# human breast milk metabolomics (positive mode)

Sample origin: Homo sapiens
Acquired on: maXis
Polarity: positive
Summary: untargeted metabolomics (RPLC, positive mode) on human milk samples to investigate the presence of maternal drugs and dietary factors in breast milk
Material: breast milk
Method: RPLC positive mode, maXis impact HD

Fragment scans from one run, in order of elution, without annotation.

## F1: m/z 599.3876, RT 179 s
peak_mz | RA
----- | -----
102.090 | 100
123.118 | 18
128.105 | 15
166.050 | 12
181.098 | 11
202.107 | 25
230.141 | 11
237.093 | 12
298.202 | 35
310.180 | 18
348.911 | 12
364.996 | 12
385.269 | 32
386.271 | 15
386.953 | 11
416.221 | 19
543.911 | 14
599.389 | 35

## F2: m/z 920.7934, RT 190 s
peak_mz | RA
----- | -----
75.994 | 44
110.069 | 52
112.053 | 52
130.067 | 48
161.020 | 49
185.128 | 52
204.085 | 70
216.075 | 51
319.172 | 100
355.196 | 48
375.064 | 45
504.234 | 45
552.246 | 44
778.401 | 89
789.993 | 49
824.046 | 47
889.630 | 47
917.781 | 57

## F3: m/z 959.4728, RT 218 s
peak_mz | RA
----- | -----
143.119 | 6
171.114 | 6
183.149 | 32
189.125 | 10
211.144 | 34
212.146 | 5
286.176 | 100
287.179 | 15
385.241 | 7
401.238 | 5
858.398 | 5
858.900 | 5

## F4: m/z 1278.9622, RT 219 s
peak_mz | RA
----- | -----
138.056 | 30
168.064 | 39
186.076 | 37
204.085 | 51
211.152 | 19
274.089 | 31
286.174 | 33
311.170 | 19
366.138 | 26
512.198 | 23
731.269 | 29
732.253 | 20
780.249 | 22
929.775 | 20
1049.719 | 25
1176.965 | 21
1190.973 | 19
1278.957 | 100

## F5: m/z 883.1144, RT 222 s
peak_mz | RA
----- | -----
129.102 | 17
157.134 | 15
158.050 | 7
171.073 | 7
183.148 | 29
189.122 | 12
211.144 | 27
212.149 | 13
227.066 | 8
244.094 | 8
270.154 | 7
286.175 | 100
287.179 | 19
385.251 | 8
435.730 | 7
517.241 | 8
530.276 | 13
645.791 | 7

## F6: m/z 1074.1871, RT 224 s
peak_mz | RA
----- | -----
138.056 | 5
183.150 | 20
189.124 | 8
211.144 | 27
244.093 | 5
286.177 | 100
287.179 | 14
385.244 | 5

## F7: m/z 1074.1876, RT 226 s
peak_mz | RA
----- | -----
86.100 | 10
126.055 | 19
138.057 | 20
139.056 | 12
144.066 | 16
168.066 | 23
183.152 | 24
184.157 | 13
189.122 | 16
196.932 | 11
204.089 | 35
211.144 | 25
286.175 | 100
287.180 | 11
366.137 | 21
385.251 | 10
512.191 | 11
526.802 | 10

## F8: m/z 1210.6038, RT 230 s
peak_mz | RA
----- | -----
138.054 | 6
159.114 | 6
183.149 | 16
186.076 | 10
204.087 | 7
211.143 | 18
286.176 | 100
287.180 | 12
385.245 | 14
401.236 | 9
686.403 | 7
867.399 | 7
1009.482 | 8
1009.974 | 9
1059.025 | 8
1068.019 | 9
1068.523 | 7
1210.599 | 9

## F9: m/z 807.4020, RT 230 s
peak_mz | RA
----- | -----
157.063 | 10
159.114 | 8
183.150 | 39
184.154 | 7
187.109 | 21
189.123 | 21
211.144 | 39
212.151 | 11
242.072 | 9
258.105 | 8
286.175 | 100
287.181 | 19
288.180 | 8
302.135 | 16
385.245 | 9
446.192 | 8
533.229 | 9
774.843 | 7

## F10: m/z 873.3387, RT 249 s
peak_mz | RA
----- | -----
84.082 | 31
129.066 | 37
129.103 | 50
136.076 | 100
145.065 | 29
159.092 | 84
185.163 | 34
186.127 | 29
187.144 | 44
226.155 | 37
237.127 | 34
245.078 | 59
291.169 | 41
366.130 | 38
382.102 | 28
456.254 | 33
581.817 | 30
756.423 | 30

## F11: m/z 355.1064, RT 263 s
peak_mz | RA
----- | -----
108.043 | 18
160.086 | 23
167.030 | 24
168.079 | 16
171.055 | 26
185.056 | 25
186.064 | 42
187.069 | 20
200.082 | 41
212.075 | 16
242.093 | 26
243.087 | 44
244.096 | 54
245.100 | 23
257.101 | 31
259.120 | 69
260.122 | 21
305.072 | 100

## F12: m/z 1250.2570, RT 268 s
peak_mz | RA
----- | -----
84.079 | 24
119.049 | 19
120.081 | 69
126.057 | 31
129.103 | 25
136.077 | 64
138.055 | 100
144.066 | 23
159.093 | 28
168.064 | 23
204.086 | 73
261.164 | 18
265.120 | 19
274.095 | 17
277.132 | 19
366.139 | 18
709.173 | 18
803.700 | 20

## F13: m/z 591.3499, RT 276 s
peak_mz | RA
----- | -----
91.053 | 4
105.070 | 6
191.086 | 5
233.133 | 24
234.136 | 6
278.191 | 100
279.194 | 26

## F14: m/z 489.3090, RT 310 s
peak_mz | RA
----- | -----
109.072 | 10
137.062 | 10
164.138 | 10
183.067 | 20
184.077 | 16
185.074 | 9
201.080 | 38
202.081 | 14
203.087 | 11
219.091 | 51
237.100 | 100
238.104 | 31
255.113 | 9
306.902 | 9
345.193 | 15
363.202 | 36
381.217 | 10
408.875 | 11

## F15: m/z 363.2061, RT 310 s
peak_mz | RA
----- | -----
135.080 | 10
138.060 | 10
183.069 | 56
199.901 | 10
201.080 | 20
201.114 | 9
208.973 | 10
210.989 | 10
212.091 | 9
219.088 | 22
237.101 | 100
238.129 | 10
241.101 | 9
242.109 | 9
254.024 | 11
255.114 | 29
261.116 | 9
361.243 | 9

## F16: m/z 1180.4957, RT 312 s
peak_mz | RA
----- | -----
115.085 | 72
120.082 | 48
136.074 | 47
138.053 | 30
168.064 | 31
183.150 | 53
197.133 | 34
198.122 | 37
211.146 | 63
226.117 | 100
226.153 | 31
323.171 | 44
354.174 | 42
389.173 | 32
436.255 | 70
578.293 | 31
598.305 | 42
625.374 | 37

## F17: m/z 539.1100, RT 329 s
peak_mz | RA
----- | -----
164.925 | 11
247.129 | 12
267.869 | 11
275.022 | 12
289.038 | 11
334.919 | 11
345.105 | 12
372.064 | 11
379.141 | 13
386.839 | 11
408.248 | 12
480.104 | 13
483.101 | 12
484.095 | 13
509.095 | 17
510.085 | 15
537.097 | 11
539.110 | 100

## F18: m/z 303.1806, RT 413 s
peak_mz | RA
----- | -----
91.052 | 11
98.059 | 10
103.054 | 12
121.016 | 36
134.109 | 10
137.007 | 29
139.027 | 10
143.086 | 12
145.110 | 9
153.002 | 63
154.004 | 27
155.021 | 11
155.093 | 12
171.014 | 100
172.014 | 16
172.122 | 9
220.091 | 10
237.880 | 10

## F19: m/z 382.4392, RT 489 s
peak_mz | RA
----- | -----
102.106 | 12
107.086 | 10
121.107 | 9
133.941 | 9
147.006 | 9
157.099 | 11
172.987 | 9
179.002 | 9
184.074 | 24
208.008 | 11
213.036 | 9
214.253 | 17
264.265 | 17
273.774 | 11
277.729 | 10
313.704 | 9
332.309 | 9
382.440 | 100

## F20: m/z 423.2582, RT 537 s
peak_mz | RA
----- | -----
116.975 | 52
118.972 | 27
128.986 | 33
140.985 | 40
143.001 | 38
159.000 | 74
167.040 | 32
170.999 | 57
174.992 | 100
182.060 | 30
185.013 | 55
187.030 | 48
189.008 | 53
191.006 | 50
199.030 | 26
223.104 | 31
227.058 | 28
361.211 | 32

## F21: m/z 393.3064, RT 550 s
peak_mz | RA
----- | -----
50.978 | 4
121.029 | 6
149.027 | 100
150.030 | 12
151.026 | 6
157.068 | 4
167.042 | 5
170.994 | 6
185.011 | 9
393.311 | 14

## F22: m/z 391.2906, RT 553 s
peak_mz | RA
----- | -----
95.090 | 11
101.074 | 12
104.858 | 9
111.054 | 13
114.104 | 9
135.127 | 10
149.028 | 100
150.031 | 12
157.001 | 12
167.035 | 15
184.080 | 19
184.888 | 11
237.053 | 11
245.227 | 8
333.224 | 9
345.246 | 8
373.320 | 15
391.287 | 13

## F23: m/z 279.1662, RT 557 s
peak_mz | RA
----- | -----
84.083 | 10
91.054 | 13
97.068 | 9
103.057 | 8
105.089 | 7
117.071 | 8
121.034 | 10
133.936 | 8
141.077 | 9
149.029 | 100
151.036 | 9
153.074 | 9
155.092 | 8
168.044 | 9
183.067 | 9
191.091 | 16
218.111 | 12
233.140 | 9

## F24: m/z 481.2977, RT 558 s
peak_mz | RA
----- | -----
107.968 | 11
147.083 | 11
162.915 | 11
174.018 | 11
193.072 | 11
217.100 | 11
221.019 | 10
237.070 | 10
247.003 | 11
250.892 | 11
263.271 | 10
265.226 | 10
305.845 | 11
311.156 | 10
329.159 | 10
411.339 | 10
419.410 | 14
481.298 | 100

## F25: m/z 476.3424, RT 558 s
peak_mz | RA
----- | -----
95.051 | 18
99.939 | 12
182.898 | 12
184.075 | 11
186.035 | 12
198.011 | 11
228.912 | 11
235.058 | 27
235.111 | 13
236.070 | 11
285.835 | 11
291.122 | 72
292.127 | 27
347.187 | 100
347.272 | 12
348.193 | 39
360.359 | 11
403.249 | 25

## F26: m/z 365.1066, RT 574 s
peak_mz | RA
----- | -----
95.080 | 9
99.080 | 10
101.057 | 12
117.960 | 9
123.117 | 13
128.959 | 10
133.103 | 10
151.150 | 10
161.102 | 9
184.891 | 12
190.945 | 9
206.987 | 9
251.052 | 11
265.144 | 11
277.141 | 9
305.091 | 14
363.246 | 9
365.105 | 100

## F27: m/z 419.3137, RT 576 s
peak_mz | RA
----- | -----
87.043 | 15
91.053 | 19
149.024 | 100
151.152 | 15
153.983 | 14
161.104 | 17
173.131 | 15
182.079 | 14
184.980 | 14
202.102 | 15
227.106 | 13
233.092 | 13
324.163 | 14
377.320 | 14
383.193 | 14
417.246 | 20
417.387 | 14
419.317 | 14

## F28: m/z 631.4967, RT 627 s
peak_mz | RA
----- | -----
123.042 | 7
209.128 | 7
223.136 | 8
245.109 | 7
324.205 | 6
362.185 | 10
418.251 | 15
474.312 | 100
475.318 | 38
476.319 | 10
477.328 | 10
530.376 | 63
531.381 | 18
533.908 | 7
586.439 | 64
587.436 | 29
629.518 | 6
629.555 | 11

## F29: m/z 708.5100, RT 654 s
peak_mz | RA
----- | -----
263.047 | 6
322.147 | 6
439.203 | 22
495.265 | 97
496.267 | 27
551.328 | 100
551.414 | 11
552.333 | 34
553.337 | 16
607.390 | 79
607.560 | 5
607.968 | 6
608.391 | 44
609.392 | 20
663.452 | 80
664.456 | 35
665.462 | 23
706.473 | 5

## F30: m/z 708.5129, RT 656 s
peak_mz | RA
----- | -----
383.143 | 5
439.203 | 25
440.207 | 6
495.268 | 96
496.270 | 30
497.276 | 6
551.330 | 100
552.333 | 33
553.335 | 6
607.393 | 97
608.397 | 46
609.398 | 6
663.455 | 54
664.456 | 30
665.459 | 11

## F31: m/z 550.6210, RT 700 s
peak_mz | RA
----- | -----
90.989 | 7
121.099 | 6
133.088 | 7
165.046 | 5
191.102 | 8
221.116 | 6
273.057 | 5
291.036 | 6
329.246 | 7
343.213 | 8
345.230 | 7
449.282 | 6
495.225 | 7
507.418 | 6
543.933 | 6
547.327 | 9
548.338 | 7
550.621 | 100

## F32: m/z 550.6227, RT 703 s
peak_mz | RA
----- | -----
116.105 | 9
133.090 | 12
243.156 | 8
257.158 | 7
278.021 | 8
298.346 | 7
299.343 | 10
311.298 | 7
327.209 | 7
419.222 | 8
439.232 | 8
483.361 | 9
492.653 | 10
503.402 | 8
505.720 | 8
532.778 | 9
547.365 | 10
550.623 | 100

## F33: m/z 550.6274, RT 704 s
peak_mz | RA
----- | -----
112.922 | 8
117.089 | 6
130.081 | 5
139.043 | 8
228.135 | 7
233.152 | 6
277.179 | 7
296.330 | 6
298.357 | 7
303.816 | 8
357.193 | 6
361.236 | 6
435.267 | 6
454.927 | 6
467.250 | 7
506.463 | 6
548.321 | 5
550.628 | 100

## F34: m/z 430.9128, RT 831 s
peak_mz | RA
----- | -----
49.908 | 11
90.977 | 8
155.033 | 12
158.962 | 27
181.093 | 10
199.134 | 9
226.947 | 8
253.131 | 9
254.036 | 9
312.947 | 8
347.050 | 8
364.222 | 12
365.106 | 100
368.048 | 10
371.232 | 8
375.326 | 8
429.281 | 10
429.325 | 13

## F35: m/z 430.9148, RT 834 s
peak_mz | RA
----- | -----
90.978 | 27
91.053 | 13
111.045 | 16
119.005 | 14
148.982 | 14
158.966 | 53
177.016 | 13
202.111 | 14
241.049 | 14
267.034 | 12
294.932 | 19
343.221 | 17
347.093 | 13
365.106 | 100
365.185 | 15
366.116 | 25
387.235 | 12
429.315 | 22

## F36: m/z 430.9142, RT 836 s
peak_mz | RA
----- | -----
90.979 | 11
95.084 | 9
161.023 | 9
162.016 | 9
172.094 | 7
177.015 | 20
178.028 | 8
190.089 | 8
243.969 | 8
248.106 | 8
298.154 | 8
340.154 | 9
343.217 | 7
347.133 | 7
365.105 | 100
366.108 | 13
375.212 | 7
429.327 | 13

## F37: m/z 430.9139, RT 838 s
peak_mz | RA
----- | -----
55.918 | 10
76.009 | 10
76.024 | 10
90.979 | 12
91.053 | 10
158.965 | 33
162.018 | 9
168.107 | 10
177.108 | 9
184.890 | 26
197.919 | 9
199.034 | 9
226.952 | 11
230.046 | 10
267.056 | 24
365.108 | 100
366.116 | 14
387.204 | 9

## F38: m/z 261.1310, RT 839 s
peak_mz | RA
----- | -----
87.046 | 10
109.104 | 6
123.070 | 7
125.062 | 6
131.090 | 9
135.119 | 7
136.080 | 7
137.060 | 7
147.055 | 10
150.089 | 7
151.074 | 6
152.060 | 7
162.095 | 7
188.088 | 6
189.094 | 15
206.121 | 8
231.083 | 6
261.131 | 100

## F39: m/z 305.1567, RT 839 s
peak_mz | RA
----- | -----
91.066 | 6
109.027 | 7
117.141 | 6
128.835 | 6
132.093 | 5
166.156 | 8
182.076 | 5
186.111 | 6
199.098 | 6
219.166 | 6
232.124 | 6
233.046 | 6
246.967 | 5
266.151 | 5
289.150 | 5
303.139 | 9
303.183 | 11
305.156 | 100
